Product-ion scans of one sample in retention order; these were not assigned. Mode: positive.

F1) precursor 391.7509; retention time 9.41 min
{109.097, 6}; {118.919, 6}; {125.001, 14}; {136.928, 9}; {137.993, 8}; {151.051, 6}; {154.939, 12}; {166.154, 6}; {182.151, 6}; {184.072, 100}; {185.081, 8}; {192.960, 7}; {212.978, 7}; {221.049, 6}; {261.967, 6}; {276.025, 7}; {291.163, 7}; {298.942, 6}; {313.212, 6}; {322.068, 6}; {338.133, 9}; {339.248, 6}; {350.275, 11}; {350.652, 7}; {371.231, 6}; {378.951, 10}; {389.725, 7}; {390.194, 10}

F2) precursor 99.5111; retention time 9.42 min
{74.935, 38}; {77.999, 41}; {78.997, 36}; {87.006, 53}; {88.003, 100}; {89.001, 61}; {97.005, 100}

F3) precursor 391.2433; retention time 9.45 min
{105.106, 4}; {116.982, 4}; {124.998, 8}; {149.026, 6}; {154.120, 4}; {154.937, 10}; {177.033, 4}; {180.104, 4}; {180.137, 5}; {184.072, 96}; {185.076, 8}; {192.960, 5}; {204.131, 4}; {218.150, 5}; {219.182, 4}; {228.981, 4}; {235.118, 5}; {236.162, 6}; {249.112, 4}; {315.957, 4}; {321.214, 4}; {332.154, 4}; {338.879, 4}; {342.718, 5}; {382.724, 7}; {389.241, 4}; {389.257, 5}; {391.243, 100}

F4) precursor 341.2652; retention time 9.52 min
{119.081, 2}; {153.117, 3}; {156.863, 4}; {167.090, 3}; {199.906, 2}; {202.048, 2}; {209.032, 3}; {210.900, 3}; {218.911, 4}; {219.154, 3}; {228.095, 3}; {234.074, 3}; {244.873, 3}; {252.919, 3}; {260.807, 3}; {266.917, 3}; {269.898, 3}; {285.279, 4}; {298.250, 3}; {316.915, 3}; {318.701, 3}; {319.996, 3}; {321.288, 4}; {328.651, 3}; {329.156, 3}; {339.090, 4}; {339.220, 4}; {341.267, 100}

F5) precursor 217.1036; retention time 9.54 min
{74.925, 8}; {96.013, 9}; {106.923, 8}; {115.961, 8}; {118.071, 10}; {129.976, 11}; {131.970, 8}; {133.930, 6}; {134.934, 8}; {135.924, 5}; {140.008, 10}; {149.963, 9}; {153.936, 8}; {155.074, 12}; {157.972, 7}; {158.012, 8}; {159.943, 6}; {176.951, 4}; {192.984, 7}; {193.974, 9}; {217.103, 100}

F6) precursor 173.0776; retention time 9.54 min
{128.146, 10}; {131.929, 11}; {133.929, 9}; {149.940, 5}; {173.075, 100}

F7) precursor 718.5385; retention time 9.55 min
{81.072, 4}; {95.084, 3}; {123.114, 5}; {124.999, 5}; {127.150, 4}; {184.035, 4}; {184.073, 89}; {195.139, 4}; {221.225, 4}; {308.291, 5}; {309.301, 3}; {313.274, 4}; {339.290, 8}; {341.305, 4}; {466.704, 5}; {485.290, 4}; {573.395, 4}; {577.441, 6}; {577.520, 100}; {578.520, 46}; {579.378, 4}; {579.533, 11}; {607.078, 4}; {614.126, 4}; {667.744, 4}; {678.338, 4}; {686.388, 4}; {718.545, 78}

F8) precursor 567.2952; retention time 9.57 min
{184.071, 2}; {201.069, 1}; {310.304, 1}; {352.263, 1}; {355.134, 1}; {391.190, 1}; {392.207, 1}; {393.202, 1}; {406.220, 1}; {407.223, 3}; {408.222, 1}; {411.767, 1}; {420.234, 1}; {421.236, 8}; {422.239, 4}; {425.322, 1}; {465.227, 3}; {466.771, 1}; {479.242, 10}; {480.248, 3}; {493.262, 1}; {494.269, 6}; {495.273, 2}; {552.263, 1}; {561.803, 1}; {565.367, 2}; {565.420, 1}; {567.296, 100}

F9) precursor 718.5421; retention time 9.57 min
{86.095, 2}; {95.087, 2}; {102.068, 3}; {104.103, 2}; {121.102, 4}; {125.131, 3}; {135.117, 2}; {141.103, 2}; {166.064, 3}; {184.074, 58}; {188.108, 3}; {249.256, 2}; {265.256, 4}; {282.273, 3}; {308.297, 6}; {417.286, 3}; {455.335, 3}; {470.209, 2}; {486.314, 2}; {577.456, 6}; {577.516, 100}; {578.453, 3}; {578.524, 31}; {579.524, 9}; {580.525, 4}; {670.686, 5}; {694.391, 3}; {718.546, 55}

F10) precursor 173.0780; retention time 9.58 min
{92.902, 10}; {117.067, 12}; {118.913, 13}; {137.965, 10}; {141.967, 9}; {143.970, 9}; {146.999, 10}; {151.933, 5}; {154.963, 10}; {167.977, 11}; {173.075, 100}

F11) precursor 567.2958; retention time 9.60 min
{85.098, 8}; {99.983, 10}; {119.084, 8}; {173.020, 10}; {184.074, 8}; {228.980, 8}; {247.198, 10}; {266.112, 9}; {284.177, 11}; {306.958, 8}; {310.311, 10}; {311.871, 8}; {319.973, 9}; {338.206, 11}; {354.892, 10}; {404.787, 13}; {406.215, 10}; {421.231, 19}; {436.213, 12}; {456.255, 10}; {479.242, 19}; {502.033, 9}; {518.183, 9}; {525.225, 9}; {531.700, 12}; {549.447, 13}; {564.709, 10}; {567.298, 100}

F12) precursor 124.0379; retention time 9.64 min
{80.051, 3}; {81.053, 2}; {83.869, 2}; {102.954, 2}; {113.960, 1}; {115.964, 2}; {122.141, 1}; {124.038, 100}

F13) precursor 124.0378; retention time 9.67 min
{78.031, 1}; {99.947, 2}; {112.950, 1}; {113.961, 2}; {115.964, 2}; {116.971, 1}; {122.021, 1}; {124.038, 100}

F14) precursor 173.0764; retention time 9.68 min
{86.059, 10}; {90.900, 11}; {125.966, 16}; {130.056, 21}; {130.933, 11}; {131.066, 13}; {131.926, 23}; {132.958, 11}; {133.930, 30}; {135.964, 11}; {142.060, 13}; {142.933, 11}; {149.937, 8}; {149.964, 8}; {154.952, 20}; {171.009, 13}; {173.078, 100}

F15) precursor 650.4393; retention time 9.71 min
{124.998, 5}; {184.072, 100}; {185.074, 3}; {650.442, 56}

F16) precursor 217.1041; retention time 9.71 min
{97.100, 9}; {97.991, 9}; {128.988, 11}; {130.999, 8}; {133.912, 9}; {133.938, 8}; {134.095, 9}; {135.926, 11}; {151.940, 10}; {152.984, 11}; {155.014, 7}; {159.028, 8}; {161.004, 10}; {163.982, 5}; {167.038, 10}; {169.002, 7}; {171.088, 12}; {176.949, 12}; {176.978, 8}; {177.991, 7}; {191.045, 15}; {193.001, 4}; {194.968, 5}; {196.017, 10}; {197.011, 6}; {217.103, 100}

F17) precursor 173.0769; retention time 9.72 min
{90.944, 9}; {130.925, 9}; {130.962, 10}; {131.929, 8}; {142.955, 10}; {149.936, 5}; {150.967, 9}; {153.027, 14}; {155.084, 8}; {158.932, 5}; {173.077, 100}

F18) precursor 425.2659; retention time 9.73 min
{85.027, 5}; {98.064, 1}; {102.075, 1}; {109.095, 1}; {129.154, 1}; {144.100, 3}; {162.947, 1}; {164.019, 1}; {167.023, 1}; {184.072, 3}; {221.092, 1}; {221.122, 1}; {252.038, 1}; {272.996, 1}; {277.106, 1}; {299.211, 1}; {364.020, 1}; {369.253, 1}; {370.186, 1}; {370.293, 1}; {371.222, 1}; {382.963, 1}; {386.286, 1}; {393.180, 1}; {422.758, 5}; {423.264, 4}; {423.763, 1}; {425.266, 100}

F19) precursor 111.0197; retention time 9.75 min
{77.990, 9}; {78.883, 10}; {78.998, 28}; {83.995, 14}; {87.003, 42}; {88.003, 100}; {97.008, 38}; {99.010, 8}; {100.012, 16}; {108.017, 9}; {109.019, 34}; {111.021, 7}

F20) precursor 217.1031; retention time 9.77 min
{75.042, 7}; {109.106, 4}; {115.961, 12}; {130.999, 7}; {133.932, 7}; {135.058, 8}; {136.972, 6}; {154.042, 8}; {158.991, 5}; {163.975, 5}; {164.991, 9}; {168.965, 6}; {173.965, 10}; {176.955, 8}; {188.075, 6}; {192.963, 8}; {193.976, 5}; {197.016, 7}; {206.130, 14}; {217.104, 100}

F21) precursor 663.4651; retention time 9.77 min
{95.083, 2}; {104.105, 2}; {120.991, 3}; {133.085, 2}; {175.114, 3}; {177.113, 2}; {184.073, 3}; {211.133, 3}; {227.007, 2}; {264.134, 2}; {283.094, 3}; {319.257, 2}; {324.899, 2}; {337.268, 7}; {346.125, 3}; {367.201, 2}; {382.293, 2}; {404.975, 2}; {451.488, 2}; {461.287, 2}; {463.707, 2}; {523.392, 3}; {553.939, 3}; {554.918, 2}; {574.751, 3}; {633.071, 2}; {651.240, 2}; {663.466, 100}

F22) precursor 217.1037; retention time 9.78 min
{82.071, 7}; {105.070, 6}; {130.998, 13}; {133.932, 15}; {135.926, 11}; {140.011, 7}; {151.939, 11}; {151.990, 6}; {152.983, 6}; {163.982, 10}; {169.007, 6}; {169.991, 3}; {173.979, 5}; {174.958, 4}; {175.964, 4}; {189.125, 5}; {190.071, 7}; {191.007, 6}; {197.913, 9}; {198.014, 7}; {202.172, 4}; {210.875, 4}; {217.103, 100}

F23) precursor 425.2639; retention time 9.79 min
{77.003, 14}; {85.027, 17}; {111.115, 13}; {115.076, 10}; {135.117, 12}; {162.944, 13}; {163.017, 17}; {165.123, 11}; {184.072, 11}; {197.044, 13}; {198.965, 10}; {203.012, 15}; {216.994, 15}; {228.976, 12}; {230.961, 13}; {247.043, 10}; {254.973, 12}; {315.252, 10}; {327.073, 12}; {369.296, 24}; {372.225, 14}; {385.180, 10}; {398.268, 10}; {398.762, 13}; {399.199, 10}; {419.265, 14}; {423.273, 13}; {425.263, 100}

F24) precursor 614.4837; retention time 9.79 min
{89.059, 21}; {95.083, 11}; {111.123, 8}; {133.083, 29}; {178.117, 8}; {184.070, 20}; {191.995, 8}; {195.122, 8}; {226.916, 8}; {320.133, 11}; {351.183, 8}; {390.226, 8}; {409.268, 7}; {415.255, 29}; {417.240, 8}; {423.763, 8}; {424.776, 11}; {427.227, 8}; {478.325, 11}; {505.215, 12}; {515.085, 8}; {538.439, 7}; {554.356, 7}; {571.737, 7}; {610.856, 7}; {611.359, 22}; {612.259, 8}; {614.485, 100}

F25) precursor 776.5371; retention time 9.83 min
{131.000, 2}; {184.072, 3}; {209.118, 7}; {343.193, 6}; {398.258, 33}; {398.759, 16}; {399.260, 6}; {401.265, 100}; {402.269, 19}; {587.398, 14}; {587.898, 10}; {588.401, 5}

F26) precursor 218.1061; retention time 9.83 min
{79.054, 43}; {81.071, 71}; {95.087, 78}; {101.061, 38}; {107.086, 82}; {112.990, 38}; {128.062, 69}; {131.000, 57}; {134.105, 65}; {135.926, 38}; {140.986, 55}; {143.082, 44}; {144.978, 36}; {146.968, 39}; {158.113, 49}; {160.125, 58}; {164.975, 38}; {166.984, 71}; {175.994, 56}; {178.962, 75}; {179.040, 44}; {181.089, 43}; {181.971, 62}; {183.117, 100}; {197.122, 45}; {206.127, 44}; {208.098, 61}; {210.019, 48}

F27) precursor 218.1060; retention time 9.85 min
{79.053, 14}; {81.069, 18}; {93.072, 18}; {95.046, 9}; {95.087, 12}; {105.066, 9}; {110.951, 10}; {121.102, 15}; {123.112, 12}; {130.982, 10}; {131.002, 64}; {140.972, 12}; {144.991, 10}; {149.010, 51}; {155.967, 10}; {157.012, 11}; {158.995, 12}; {162.138, 9}; {163.991, 15}; {164.981, 11}; {167.019, 9}; {169.002, 15}; {174.999, 11}; {175.144, 13}; {191.182, 10}; {195.083, 12}; {197.119, 100}; {206.124, 24}

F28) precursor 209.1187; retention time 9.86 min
{95.081, 5}; {96.091, 5}; {96.959, 7}; {107.048, 5}; {115.022, 3}; {121.099, 5}; {125.988, 4}; {131.001, 11}; {134.105, 4}; {134.996, 5}; {141.979, 4}; {143.084, 2}; {143.999, 9}; {147.113, 3}; {149.014, 17}; {150.063, 8}; {151.015, 3}; {151.037, 5}; {156.018, 3}; {157.093, 5}; {163.094, 6}; {167.023, 5}; {181.105, 7}; {182.105, 3}; {200.058, 5}; {209.118, 100}

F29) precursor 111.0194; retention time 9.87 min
{77.999, 13}; {78.998, 27}; {82.993, 14}; {84.996, 18}; {87.004, 98}; {88.003, 61}; {89.000, 34}; {90.007, 18}; {91.007, 40}; {97.009, 100}; {97.998, 13}; {99.011, 16}; {100.011, 60}; {106.016, 17}; {109.019, 14}

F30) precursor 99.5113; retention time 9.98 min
{88.004, 29}; {89.004, 18}; {97.007, 100}; {98.006, 21}

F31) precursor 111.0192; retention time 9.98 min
{75.946, 18}; {78.001, 15}; {78.998, 41}; {79.997, 19}; {83.996, 10}; {87.003, 88}; {88.002, 100}; {89.001, 31}; {92.003, 17}; {97.007, 58}; {97.030, 12}; {97.999, 72}; {100.013, 53}; {106.011, 31}; {109.016, 27}; {111.018, 18}

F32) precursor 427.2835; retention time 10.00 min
{105.068, 4}; {125.001, 4}; {132.013, 4}; {136.933, 4}; {165.087, 7}; {173.133, 5}; {176.036, 4}; {179.975, 4}; {184.075, 11}; {195.931, 5}; {197.012, 4}; {215.938, 4}; {337.202, 4}; {339.990, 5}; {367.283, 6}; {369.223, 5}; {370.220, 5}; {371.230, 16}; {384.775, 4}; {386.283, 5}; {392.813, 4}; {417.727, 4}; {420.798, 4}; {424.443, 7}; {424.782, 12}; {425.241, 4}; {425.276, 7}; {427.281, 100}

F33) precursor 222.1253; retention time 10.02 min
{80.947, 9}; {81.059, 4}; {82.979, 2}; {86.972, 5}; {100.992, 4}; {109.074, 4}; {112.990, 10}; {118.081, 5}; {119.045, 4}; {119.088, 8}; {120.971, 3}; {131.000, 45}; {131.085, 5}; {136.977, 5}; {149.011, 37}; {149.137, 3}; {151.021, 4}; {158.016, 4}; {164.962, 5}; {172.104, 7}; {176.096, 5}; {178.120, 8}; {182.976, 5}; {185.116, 4}; {193.092, 4}; {200.965, 5}; {213.116, 5}; {222.124, 100}

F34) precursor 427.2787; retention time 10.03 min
{85.029, 33}; {86.098, 22}; {121.061, 14}; {124.997, 16}; {135.002, 20}; {139.078, 18}; {148.041, 14}; {169.195, 17}; {177.162, 15}; {184.996, 16}; {228.997, 20}; {244.838, 16}; {247.238, 23}; {247.943, 17}; {282.814, 17}; {286.132, 17}; {339.207, 15}; {366.022, 16}; {371.227, 36}; {397.480, 17}; {405.296, 15}; {405.792, 40}; {409.315, 16}; {424.792, 20}; {424.859, 21}; {425.260, 23}; {425.749, 16}; {427.283, 100}

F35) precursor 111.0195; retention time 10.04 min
{77.999, 32}; {78.998, 44}; {79.997, 6}; {82.997, 8}; {87.004, 28}; {88.004, 100}; {88.025, 10}; {88.999, 18}; {91.005, 10}; {93.001, 9}; {96.008, 10}; {97.010, 52}; {97.997, 8}; {99.011, 8}; {99.943, 5}; {100.011, 49}; {106.014, 17}; {109.017, 19}; {111.022, 12}

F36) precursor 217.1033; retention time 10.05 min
{82.011, 6}; {98.963, 6}; {116.001, 3}; {129.963, 8}; {133.927, 9}; {133.975, 7}; {135.926, 10}; {151.940, 6}; {175.909, 5}; {176.006, 6}; {176.949, 5}; {193.977, 5}; {198.151, 5}; {217.104, 100}

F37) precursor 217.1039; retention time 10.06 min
{133.928, 25}; {143.085, 7}; {164.981, 12}; {174.956, 7}; {176.949, 5}; {214.114, 5}; {217.106, 100}

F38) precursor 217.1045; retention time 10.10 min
{80.948, 7}; {88.072, 10}; {130.977, 7}; {133.929, 12}; {139.994, 8}; {166.079, 11}; {175.950, 9}; {184.043, 13}; {185.115, 13}; {192.909, 6}; {197.946, 7}; {197.982, 8}; {205.196, 6}; {217.102, 100}

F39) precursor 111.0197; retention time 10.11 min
{77.998, 23}; {78.999, 25}; {79.995, 9}; {83.996, 8}; {87.005, 57}; {88.004, 100}; {94.003, 14}; {95.015, 8}; {97.006, 44}; {98.006, 22}; {99.013, 7}; {99.951, 6}; {100.011, 34}; {106.016, 10}; {107.010, 9}; {109.019, 25}

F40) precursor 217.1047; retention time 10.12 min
{133.930, 13}; {143.957, 6}; {150.966, 7}; {155.905, 7}; {176.948, 4}; {198.034, 5}; {215.083, 7}; {217.103, 100}

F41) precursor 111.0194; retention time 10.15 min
{77.997, 21}; {78.998, 44}; {80.000, 4}; {82.997, 13}; {84.994, 12}; {87.003, 59}; {88.004, 87}; {88.102, 11}; {91.008, 16}; {96.006, 11}; {97.010, 100}; {99.139, 10}; {100.013, 47}; {100.034, 12}; {106.014, 30}; {108.129, 10}; {109.020, 40}; {111.016, 7}

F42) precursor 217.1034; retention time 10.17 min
{107.084, 4}; {116.104, 7}; {132.957, 5}; {133.929, 9}; {163.149, 5}; {163.987, 14}; {166.987, 5}; {174.954, 28}; {175.959, 5}; {176.085, 5}; {176.948, 5}; {188.099, 5}; {191.006, 4}; {198.141, 5}; {207.184, 6}; {217.103, 100}

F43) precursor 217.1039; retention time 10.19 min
{93.070, 10}; {116.971, 9}; {133.926, 18}; {134.941, 9}; {135.926, 15}; {147.092, 7}; {151.938, 8}; {151.979, 10}; {155.932, 10}; {166.015, 9}; {166.183, 5}; {174.098, 12}; {174.957, 11}; {175.964, 8}; {191.989, 10}; {198.150, 8}; {199.058, 10}; {217.105, 100}

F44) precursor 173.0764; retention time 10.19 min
{119.951, 9}; {130.062, 15}; {130.930, 10}; {151.943, 9}; {153.090, 10}; {154.959, 17}; {155.967, 5}; {156.890, 7}; {157.079, 11}; {173.078, 100}

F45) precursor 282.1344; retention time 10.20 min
{85.099, 7}; {131.085, 13}; {145.077, 10}; {162.076, 7}; {175.070, 9}; {180.072, 7}; {191.099, 7}; {193.075, 9}; {195.093, 11}; {210.880, 7}; {213.899, 10}; {222.117, 15}; {224.158, 8}; {227.111, 10}; {229.122, 9}; {230.130, 11}; {231.123, 14}; {237.147, 10}; {241.127, 38}; {242.133, 11}; {243.121, 48}; {248.118, 7}; {250.129, 8}; {252.126, 100}; {264.126, 35}; {272.110, 9}; {280.095, 11}; {282.137, 51}

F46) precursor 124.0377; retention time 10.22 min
{115.958, 2}; {116.971, 4}; {124.038, 100}

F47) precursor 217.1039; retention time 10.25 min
{161.077, 9}; {174.958, 7}; {175.988, 6}; {201.167, 6}; {210.977, 5}; {217.105, 100}

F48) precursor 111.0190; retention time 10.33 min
{77.997, 13}; {78.999, 42}; {79.994, 5}; {83.996, 3}; {84.944, 7}; {87.004, 7}; {88.004, 100}; {89.001, 22}; {90.008, 7}; {91.007, 14}; {91.986, 7}; {95.022, 4}; {97.009, 66}; {99.127, 3}; {100.012, 42}; {100.982, 8}; {101.075, 4}; {106.012, 8}; {107.938, 8}; {108.969, 3}; {109.017, 36}

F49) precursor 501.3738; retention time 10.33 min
{144.001, 2}; {169.158, 2}; {184.077, 2}; {204.104, 2}; {213.018, 2}; {228.944, 2}; {252.887, 2}; {298.061, 2}; {312.309, 2}; {319.087, 2}; {409.191, 2}; {411.178, 2}; {412.780, 2}; {413.232, 2}; {422.266, 2}; {423.872, 2}; {461.083, 2}; {464.261, 2}; {474.124, 2}; {480.735, 2}; {481.216, 2}; {484.320, 2}; {490.301, 2}; {492.285, 2}; {498.372, 2}; {498.726, 2}; {499.652, 2}; {501.375, 100}

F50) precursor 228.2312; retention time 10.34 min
{81.068, 15}; {108.044, 19}; {131.002, 9}; {134.992, 5}; {144.966, 6}; {145.960, 8}; {148.079, 7}; {158.992, 8}; {159.928, 6}; {160.963, 6}; {162.964, 8}; {166.005, 7}; {167.046, 6}; {186.892, 7}; {199.121, 8}; {204.132, 7}; {208.121, 13}; {226.093, 9}; {228.232, 100}

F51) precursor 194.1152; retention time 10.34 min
{123.102, 14}; {135.043, 38}; {136.960, 4}; {137.962, 6}; {152.141, 7}; {194.116, 100}

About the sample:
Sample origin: Mus musculus
Instrument: maXis
Health: autism spectrum disorder model
Data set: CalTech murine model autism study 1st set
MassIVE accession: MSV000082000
